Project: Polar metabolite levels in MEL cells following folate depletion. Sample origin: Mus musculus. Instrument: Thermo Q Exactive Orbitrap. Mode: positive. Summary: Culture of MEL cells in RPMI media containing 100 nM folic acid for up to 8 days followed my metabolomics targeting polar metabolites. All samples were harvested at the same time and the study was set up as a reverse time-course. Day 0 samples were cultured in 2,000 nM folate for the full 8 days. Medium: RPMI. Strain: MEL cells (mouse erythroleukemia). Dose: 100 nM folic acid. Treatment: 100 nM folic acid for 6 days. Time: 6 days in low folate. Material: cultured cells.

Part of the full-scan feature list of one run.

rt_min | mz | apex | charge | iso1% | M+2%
13.74 | 659.901 | 1.8e5 | - | - | -
13.74 | 141.139 | 1.7e5 | - | - | -
13.74 | 835.206 | 1.7e5 | - | - | -
13.74 | 793.597 | 1.5e5 | - | - | -
13.74 | 84.081 | 1.5e5 | - | - | -
13.74 | 835.258 | 1.4e5 | - | - | -
13.74 | 793.643 | 1.4e5 | - | - | -
13.74 | 755.803 | 1.3e5 | - | - | -
13.74 | 212.212 | 1.2e5 | - | - | -
13.74 | 933.581 | 1.2e5 | - | - | -
13.74 | 149.013 | 6.9e4 | - | - | -
13.74 | 169.094 | 6.8e4 | - | - | -
13.74 | 186.124 | 6.8e4 | - | - | -
13.74 | 216.632 | 6.6e4 | - | - | -
13.74 | 793.343 | 5.7e4 | - | - | -
13.74 | 191.103 | 5.7e4 | - | - | -
13.74 | 952.741 | 5.2e4 | - | - | -
13.77 | 881.492 | 1.4e5 | - | - | -
13.77 | 177.109 | 6.7e4 | - | - | -
13.77 | 154.130 | 6.1e4 | - | - | -
13.77 | 199.091 | 5.5e4 | - | - | -
13.77 | 203.183 | 5.2e4 | - | - | -
13.79 | 128.071 | 1.5e5 | - | - | -
13.79 | 793.547 | 1.0e5 | - | - | -
13.79 | 90.095 | 9.5e4 | - | - | -
13.79 | 191.077 | 6.4e4 | - | - | -
13.79 | 135.088 | 5.0e4 | - | - | -
13.82 | 881.659 | 1.0e5 | - | - | -
13.82 | 129.102 | 6.8e4 | - | - | -
13.87 | 991.743 | 1.3e5 | - | - | -
13.92 | 793.545 | 1.3e5 | - | - | -
13.92 | 933.227 | 7.0e4 | - | - | -
13.92 | 991.552 | 6.0e4 | - | - | -
13.97 | 779.245 | 9.1e4 | - | - | -
13.97 | 857.667 | 6.1e4 | - | - | -
13.97 | 933.287 | 6.1e4 | - | - | -
13.99 | 793.494 | 1.1e5 | - | - | -
13.99 | 659.748 | 7.8e4 | - | - | -
13.99 | 197.017 | 7.8e4 | - | - | -
13.99 | 185.092 | 5.0e4 | - | - | -
14.02 | 144.927 | 7.0e4 | - | - | -
14.04 | 835.257 | 1.6e5 | - | - | -
14.04 | 186.196 | 1.2e5 | - | - | -
14.04 | 933.465 | 9.3e4 | - | - | -
14.04 | 881.493 | 9.0e4 | - | - | -
14.04 | 162.929 | 7.8e4 | - | - | -
14.04 | 779.974 | 7.2e4 | - | - | -
14.04 | 156.149 | 7.0e4 | - | - | -
14.04 | 124.041 | 5.0e4 | - | - | -
14.07 | 933.231 | 1.0e5 | - | - | -
14.07 | 991.804 | 7.8e4 | - | - | -
14.09 | 793.594 | 6.4e4 | - | - | -
14.11 | 300.201 | 7.7e4 | - | - | -
14.11 | 464.373 | 6.5e4 | - | - | -
14.11 | 198.001 | 6.0e4 | - | - | -
14.11 | 185.184 | 4.9e4 | - | - | -
14.14 | 70.065 | 1.6e5 | - | - | -
14.14 | 933.580 | 9.0e4 | - | - | -
14.19 | 184.181 | 4.0e5 | - | - | -
14.19 | 857.368 | 8.1e4 | - | - | -
14.19 | 245.222 | 6.3e4 | - | - | -
14.21 | 933.287 | 1.4e5 | - | - | -
14.21 | 857.569 | 1.2e5 | - | - | -
14.21 | 230.139 | 7.3e4 | - | - | -
14.21 | 120.102 | 5.8e4 | - | - | -
14.26 | 175.126 | 5.5e5 | - | - | -
14.26 | 175.109 | 3.0e5 | - | - | -
14.26 | 779.610 | 2.0e5 | - | - | -
14.26 | 175.107 | 1.1e5 | - | - | -
14.29 | 138.105 | 3.2e5 | - | - | -
14.29 | 173.103 | 3.0e5 | - | - | -
14.29 | 203.223 | 2.4e5 | - | - | -
14.29 | 91.743 | 7.4e4 | - | - | -
14.29 | 73.063 | 5.5e4 | - | - | -
14.29 | 344.227 | 5.3e4 | - | - | -
14.31 | 70.065 | 4.2e5 | - | - | -
14.31 | 158.092 | 4.0e5 | - | - | -
14.31 | 175.180 | 2.4e5 | - | - | -
14.31 | 245.233 | 2.3e5 | - | - | -
14.31 | 714.475 | 1.7e5 | - | - | -
14.31 | 857.470 | 1.6e5 | - | - | -
14.31 | 580.956 | 1.0e5 | - | - | -
14.31 | 213.066 | 6.2e4 | - | - | -
14.31 | 259.075 | 5.1e4 | - | - | -
14.34 | 177.123 | 4.2e5 | - | - | -
14.34 | 175.131 | 1.2e5 | - | - | -
14.34 | 235.056 | 9.8e4 | - | - | -
14.34 | 558.986 | 9.7e4 | - | - | -
14.34 | 253.096 | 8.5e4 | - | - | -
14.34 | 292.197 | 7.9e4 | - | - | -
14.34 | 393.194 | 1.2e5 | - | - | -
14.36 | 219.109 | 4.8e5 | - | - | -
14.36 | 116.071 | 2.9e5 | - | - | -
14.36 | 175.056 | 2.4e5 | - | - | -
14.36 | 213.075 | 1.5e5 | - | - | -
14.36 | 148.108 | 1.2e5 | - | - | -
14.36 | 157.108 | 1.1e5 | - | - | -
14.36 | 237.081 | 6.2e4 | - | - | -
14.36 | 387.210 | 6.1e4 | - | - | -
14.36 | 371.200 | 5.7e4 | - | - | -
14.38 | 428.036 | 1.8e5 | 1 | 6 | -
14.38 | 207.109 | 1.0e5 | - | - | -
14.38 | 215.223 | 1.0e5 | - | - | -
14.38 | 198.104 | 8.4e4 | - | - | -
14.38 | 235.098 | 6.2e4 | - | - | -
14.38 | 126.066 | 5.1e4 | - | - | -
14.38 | 254.175 | 5.0e4 | - | - | -
14.41 | 184.124 | 4.9e5 | - | - | -
14.41 | 714.725 | 4.3e5 | - | - | -
14.41 | 386.206 | 3.5e5 | - | - | -
14.41 | 371.212 | 3.2e5 | 1 | 11 | -
14.41 | 210.196 | 1.9e5 | - | - | -
14.41 | 359.238 | 1.9e5 | - | - | -
14.41 | 238.115 | 1.7e5 | - | - | -
14.41 | 184.130 | 1.5e5 | - | - | -
14.41 | 289.248 | 1.2e5 | - | - | -
14.41 | 112.112 | 6.6e4 | - | - | -
14.41 | 227.175 | 6.5e4 | - | - | -
14.41 | 437.345 | 6.3e4 | 1 | 6 | -
14.41 | 415.176 | 5.0e4 | - | - | -
14.43 | 138.105 | 5.5e5 | - | - | -
14.43 | 112.087 | 5.1e5 | - | - | -
14.43 | 219.083 | 3.9e5 | - | - | -
14.43 | 145.108 | 3.8e5 | - | - | -
14.43 | 129.113 | 2.4e5 | - | - | -
14.43 | 146.092 | 2.0e5 | - | - | -
14.43 | 174.088 | 1.7e5 | - | - | -
14.43 | 254.092 | 1.5e5 | - | - | -
14.43 | 136.103 | 1.3e5 | - | - | -
14.43 | 131.101 | 1.2e5 | - | - | -
14.43 | 128.082 | 1.1e5 | - | - | -
14.43 | 247.176 | 8.3e4 | - | - | -
14.43 | 114.055 | 7.9e4 | - | - | -
14.43 | 197.017 | 7.5e4 | - | - | -
14.43 | 391.052 | 6.3e4 | - | - | -
14.43 | 155.107 | 6.2e4 | - | - | -
14.43 | 131.118 | 6.0e4 | - | - | -
14.43 | 75.076 | 5.2e4 | - | - | -
14.46 | 175.042 | 1.2e5 | - | - | -
14.46 | 779.790 | 1.1e5 | - | - | -
14.46 | 175.134 | 9.7e4 | - | - | -
14.46 | 156.150 | 7.6e4 | - | - | -
14.46 | 179.090 | 7.4e4 | - | - | -
14.46 | 228.232 | 6.5e4 | - | - | -
14.46 | 229.117 | 5.6e4 | - | - | -
14.48 | 175.127 | 5.8e5 | - | - | -
14.48 | 175.194 | 9.7e4 | - | - | -
14.48 | 147.076 | 5.7e4 | - | - | -
14.53 | 175.111 | 5.7e5 | - | - | -
14.53 | 120.102 | 8.7e4 | - | - | -
14.53 | 124.041 | 5.1e4 | - | - | -
14.56 | 714.978 | 9.0e4 | - | - | -
14.56 | 286.117 | 7.4e4 | - | - | -
14.56 | 241.154 | 6.9e4 | - | - | -
14.56 | 114.111 | 5.0e4 | - | - | -
14.58 | 221.017 | 4.9e4 | - | - | -
14.61 | 114.055 | 5.9e4 | - | - | -
14.61 | 175.044 | 5.1e4 | - | - | -
14.63 | 182.165 | 2.0e5 | - | - | -
14.63 | 779.609 | 1.2e5 | - | - | -
14.63 | 252.665 | 6.9e4 | - | - | -
14.63 | 714.391 | 5.5e4 | - | - | -
14.68 | 252.163 | 1.7e5 | - | - | -
14.70 | 714.893 | 1.6e5 | - | - | -
14.73 | 217.191 | 8.0e4 | - | - | -
14.73 | 779.337 | 6.1e4 | - | - | -
14.75 | 150.112 | 8.4e4 | - | - | -
14.75 | 259.238 | 5.4e4 | - | - | -
14.78 | 156.150 | 7.2e4 | - | - | -
14.78 | 148.097 | 6.3e4 | - | - | -
14.80 | 156.077 | 7.8e4 | - | - | -
14.80 | 237.196 | 5.8e4 | - | - | -
14.85 | 227.175 | 5.5e4 | - | - | -
14.85 | 124.041 | 4.9e4 | - | - | -
14.88 | 170.117 | 4.9e4 | - | - | -
14.90 | 180.086 | 8.7e4 | - | - | -
14.93 | 714.893 | 8.8e4 | - | - | -
15.11 | 714.810 | 1.0e5 | - | - | -
15.11 | 166.046 | 5.1e4 | - | - | -
15.16 | 164.067 | 1.3e5 | - | - | -
15.16 | 779.519 | 5.2e4 | - | - | -
15.23 | 340.248 | 5.9e4 | - | - | -
15.26 | 258.110 | 6.4e4 | - | - | -
15.36 | 158.118 | 6.7e4 | - | - | -
15.43 | 148.060 | 8.0e4 | - | - | -
15.43 | 257.933 | 6.2e4 | - | - | -
15.48 | 124.041 | 5.4e4 | - | - | -
15.53 | 714.809 | 4.9e4 | - | - | -
15.83 | 116.045 | 6.4e4 | - | - | -
15.88 | 141.051 | 6.7e4 | - | - | -
15.91 | 714.725 | 6.8e4 | - | - | -
16.09 | 176.139 | 7.2e4 | - | - | -
16.11 | 210.100 | 5.2e4 | - | - | -
16.21 | 270.148 | 6.2e4 | - | - | -
16.24 | 151.096 | 6.3e4 | - | - | -
16.82 | 287.244 | 5.5e4 | - | - | -
17.17 | 159.168 | 7.5e4 | - | - | -
17.39 | 144.138 | 9.8e4 | - | - | -
17.50 | 340.268 | 6.7e4 | - | - | -
17.50 | 138.055 | 5.0e4 | - | - | -
17.57 | 346.982 | 6.2e4 | - | - | -
17.62 | 233.967 | 8.1e4 | - | - | -
17.62 | 221.017 | 5.6e4 | - | - | -
17.70 | 179.990 | 5.0e4 | - | - | -
17.72 | 351.937 | 9.6e4 | - | - | -
17.95 | 256.983 | 5.0e4 | - | - | -
17.97 | 185.165 | 8.0e4 | - | - | -
18.02 | 198.001 | 1.3e5 | - | - | -
18.03 | 297.960 | 6.0e4 | - | - | -
18.05 | 250.994 | 5.4e4 | - | - | -
18.15 | 140.126 | 9.3e4 | - | - | -
18.18 | 197.017 | 1.9e5 | - | - | -
18.18 | 74.060 | 5.1e4 | - | - | -
18.25 | 120.024 | 7.2e4 | - | - | -
18.33 | 374.903 | 1.2e5 | - | - | -
18.33 | 273.960 | 1.0e5 | - | - | -
18.35 | 125.071 | 1.3e5 | - | - | -
18.35 | 174.001 | 8.0e4 | - | - | -
18.38 | 144.066 | 8.4e4 | - | - | -
18.38 | 102.013 | 7.9e4 | - | - | -
18.53 | 143.040 | 6.0e5 | - | - | -
18.53 | 181.939 | 9.1e4 | - | - | -
18.53 | 155.990 | 6.9e4 | - | - | -
18.53 | 145.019 | 5.6e4 | - | - | -
18.58 | 296.926 | 1.0e5 | - | - | -
18.60 | 147.168 | 2.8e5 | - | - | -
18.60 | 119.040 | 1.0e5 | - | - | -
18.65 | 362.898 | 6.7e4 | - | - | -
18.73 | 219.983 | 5.1e4 | - | - | -
18.78 | 250.051 | 8.2e4 | - | - | -
18.80 | 130.086 | 5.5e4 | - | - | -
18.85 | 140.971 | 5.8e5 | - | - | -
18.85 | 136.950 | 9.4e4 | - | - | -
18.85 | 128.913 | 8.8e4 | - | - | -
18.85 | 218.949 | 7.1e4 | - | - | -
18.85 | 122.006 | 6.5e4 | - | - | -
18.88 | 186.944 | 2.5e5 | 1 | 22 | -
18.88 | 162.929 | 2.1e5 | - | - | -
18.88 | 116.107 | 9.2e4 | - | - | -
18.88 | 129.001 | 8.5e4 | - | - | -
18.88 | 184.920 | 7.3e4 | - | - | -
18.88 | 112.112 | 6.9e4 | - | - | -
18.88 | 939.749 | 6.4e4 | - | - | -
18.88 | 300.645 | 5.2e4 | - | - | -
18.90 | 252.025 | 6.0e4 | - | - | -
18.90 | 582.271 | 5.9e4 | - | - | -
18.90 | 166.951 | 5.7e4 | - | - | -
18.90 | 253.923 | 5.3e4 | - | - | -
18.92 | 202.922 | 3.1e5 | - | - | -
18.92 | 180.964 | 2.9e5 | - | - | -
18.92 | 292.908 | 2.2e5 | - | - | -
18.92 | 168.952 | 1.2e5 | - | - | -
18.92 | 166.975 | 7.5e4 | - | - | -
18.92 | 531.815 | 7.3e4 | - | - | -
18.92 | 140.068 | 5.9e4 | - | - | -
18.92 | 485.898 | 5.3e4 | - | - | -
18.95 | 128.914 | 2.9e5 | - | - | -
18.95 | 256.058 | 7.9e4 | - | - | -
18.95 | 332.868 | 6.3e4 | - | - | -
18.95 | 250.933 | 6.2e4 | - | - | -
18.97 | 261.130 | 7.4e4 | - | - | -
18.97 | 440.828 | 5.7e4 | - | - | -
18.97 | 261.121 | 5.7e4 | - | - | -
18.99 | 128.993 | 4.0e5 | - | - | -
18.99 | 128.945 | 3.6e5 | - | - | -
18.99 | 378.905 | 1.2e5 | - | - | -
18.99 | 120.972 | 1.2e5 | - | - | -
18.99 | 594.831 | 1.0e5 | - | - | -
18.99 | 616.814 | 9.3e4 | - | - | -
18.99 | 136.062 | 9.1e4 | - | - | -
18.99 | 550.816 | 9.0e4 | - | - | -
18.99 | 360.922 | 8.6e4 | - | - | -
18.99 | 234.821 | 7.9e4 | - | - | -
18.99 | 396.848 | 7.8e4 | - | - | -
18.99 | 467.842 | 7.1e4 | - | - | -
18.99 | 296.051 | 6.6e4 | - | - | -
18.99 | 272.915 | 5.1e4 | - | - | -
19.02 | 128.960 | 5.5e5 | - | - | -
19.02 | 226.936 | 2.1e5 | - | - | -
19.02 | 770.812 | 1.9e5 | - | - | -
19.02 | 286.928 | 1.8e5 | - | - | -
19.02 | 572.851 | 1.6e5 | - | - | -
19.02 | 418.871 | 1.3e5 | - | - | -
19.02 | 235.014 | 1.3e5 | - | - | -
19.02 | 783.777 | 1.2e5 | - | - | -
19.02 | 613.339 | 1.1e5 | - | - | -
19.02 | 949.266 | 1.0e5 | - | - | -
19.02 | 128.937 | 1.0e5 | - | - | -
19.02 | 480.821 | 9.2e4 | - | - | -
19.02 | 611.867 | 8.3e4 | - | - | -
19.02 | 292.920 | 7.2e4 | - | - | -
19.02 | 436.857 | 7.2e4 | - | - | -
19.02 | 356.855 | 6.7e4 | - | - | -
19.02 | 75.200 | 6.3e4 | - | - | -
19.02 | 252.918 | 6.2e4 | - | - | -
19.02 | 292.876 | 8.9e4 | - | - | -
19.04 | 106.971 | 3.2e5 | - | - | -
19.04 | 168.938 | 2.8e5 | - | - | -
19.04 | 128.905 | 2.5e5 | - | - | -
19.04 | 308.885 | 2.0e5 | - | - | -
19.04 | 315.906 | 6.2e4 | - | - | -
19.05 | 467.357 | 6.1e4 | 2 | 87 | -
19.07 | 128.947 | 5.7e5 | - | - | -
19.07 | 751.773 | 2.2e5 | - | - | -
19.07 | 91.743 | 2.0e5 | - | - | -
19.07 | 316.920 | 1.8e5 | - | - | -
19.07 | 356.913 | 1.1e5 | - | - | -
19.07 | 275.033 | 7.5e4 | - | - | -
19.07 | 275.061 | 5.5e4 | - | - | -
19.07 | 526.830 | 5.2e4 | - | - | -
19.09 | 656.801 | 6.4e5 | - | - | -
19.09 | 687.801 | 5.2e5 | - | - | -
19.09 | 740.784 | 4.0e5 | - | - | -
19.09 | 527.886 | 3.6e5 | - | - | -
19.09 | 549.868 | 2.6e5 | - | - | -
19.09 | 531.832 | 2.4e5 | - | - | -
19.09 | 602.348 | 2.2e5 | 2 | 75 | -
19.09 | 84.964 | 1.8e5 | - | - | -
19.09 | 560.356 | 1.8e5 | - | - | -
19.09 | 591.358 | 1.7e5 | - | - | -
19.09 | 660.778 | 1.2e5 | - | - | -
19.09 | 127.969 | 8.4e4 | - | - | -
19.09 | 359.896 | 7.9e4 | - | - | -
19.09 | 524.836 | 7.4e4 | - | - | -
19.09 | 463.872 | 6.5e4 | - | - | -
19.09 | 487.867 | 3.3e5 | - | - | -
19.11 | 875.774 | 6.5e5 | - | - | -
19.11 | 466.840 | 5.1e5 | 1 | 19 | -
19.11 | 937.775 | 4.4e5 | - | - | -
19.11 | 778.828 | 4.3e5 | - | - | -
19.11 | 705.837 | 3.2e5 | - | - | -
19.11 | 926.784 | 2.6e5 | - | - | -
19.11 | 168.953 | 2.5e5 | - | - | -
19.11 | 675.339 | 2.4e5 | - | - | -
19.11 | 708.311 | 2.0e5 | - | - | -
19.11 | 747.829 | 2.0e5 | - | - | -
19.11 | 759.321 | 1.8e5 | - | - | -
19.11 | 550.869 | 1.8e5 | - | - | -
19.11 | 253.931 | 1.5e5 | - | - | -
19.11 | 546.793 | 1.3e5 | - | - | -
19.11 | 425.365 | 9.4e4 | - | - | -
19.11 | 75.200 | 7.9e4 | - | - | -
19.11 | 296.935 | 7.8e4 | - | - | -
19.11 | 528.835 | 7.7e4 | - | - | -
19.11 | 274.788 | 7.6e4 | - | - | -
19.11 | 104.071 | 7.3e4 | - | - | -
19.11 | 274.761 | 6.1e4 | - | - | -
19.11 | 440.829 | 5.9e4 | - | - | -
19.12 | 444.873 | 1.9e5 | - | - | -
19.14 | 968.775 | 6.5e5 | - | - | -
19.14 | 435.855 | 6.4e5 | - | - | -
19.14 | 413.873 | 4.9e5 | - | - | -
19.14 | 128.914 | 4.7e5 | - | - | -
19.14 | 729.793 | 4.6e5 | - | - | -
19.14 | 354.895 | 4.5e5 | - | - | -
19.14 | 398.884 | 3.6e5 | - | - | -
19.14 | 910.721 | 3.1e5 | - | - | -
19.14 | 932.702 | 3.0e5 | - | - | -
19.14 | 666.321 | 2.5e5 | - | - | -
19.14 | 885.795 | 2.4e5 | - | - | -
19.14 | 801.813 | 2.3e5 | - | - | -
19.14 | 876.277 | 2.3e5 | - | - | -
19.14 | 128.938 | 2.1e5 | - | - | -
19.14 | 572.820 | 2.1e5 | - | - | -
19.14 | 245.233 | 1.4e5 | - | - | -
19.14 | 447.347 | 1.3e5 | - | - | -
19.14 | 70.315 | 1.1e5 | - | - | -
19.14 | 531.330 | 1.1e5 | - | - | -
19.14 | 498.357 | 8.3e4 | - | - | -
19.14 | 251.944 | 8.3e4 | - | - | -
19.14 | 400.903 | 7.8e4 | - | - | -
19.14 | 334.865 | 7.5e4 | - | - | -
19.16 | 813.775 | 5.8e5 | - | - | -
19.16 | 771.783 | 5.5e5 | - | - | -
19.16 | 393.863 | 5.1e5 | - | - | -
19.16 | 605.791 | 4.8e5 | - | - | -
19.16 | 917.766 | 4.8e5 | - | - | -
19.16 | 499.827 | 4.4e5 | - | - | -
19.16 | 621.855 | 4.3e5 | - | - | -
19.16 | 866.759 | 4.3e5 | - | - | -
19.16 | 625.803 | 3.7e5 | - | - | -
19.16 | 793.765 | 3.6e5 | - | - | -
19.16 | 455.864 | 3.6e5 | - | - | -
19.16 | 413.859 | 3.4e5 | - | - | -
19.16 | 848.719 | 3.3e5 | - | - | -
19.16 | 954.683 | 3.3e5 | - | - | -
19.16 | 477.846 | 3.2e5 | - | - | -
19.16 | 939.747 | 3.2e5 | - | - | -
19.16 | 317.915 | 3.0e5 | - | - | -
19.16 | 717.330 | 3.0e5 | 2 | 137 | -
19.16 | 686.329 | 2.6e5 | - | - | -
19.16 | 579.864 | 2.5e5 | - | - | -
19.16 | 162.953 | 2.4e5 | - | - | -
19.16 | 837.727 | 2.1e5 | - | - | -
19.16 | 466.886 | 2.0e5 | - | - | -
19.16 | 711.755 | 1.9e5 | - | - | -
19.16 | 644.339 | 1.9e5 | - | - | -
19.16 | 624.329 | 1.8e5 | - | - | -
19.16 | 657.302 | 1.5e5 | - | - | -
19.16 | 140.068 | 1.3e5 | - | - | -
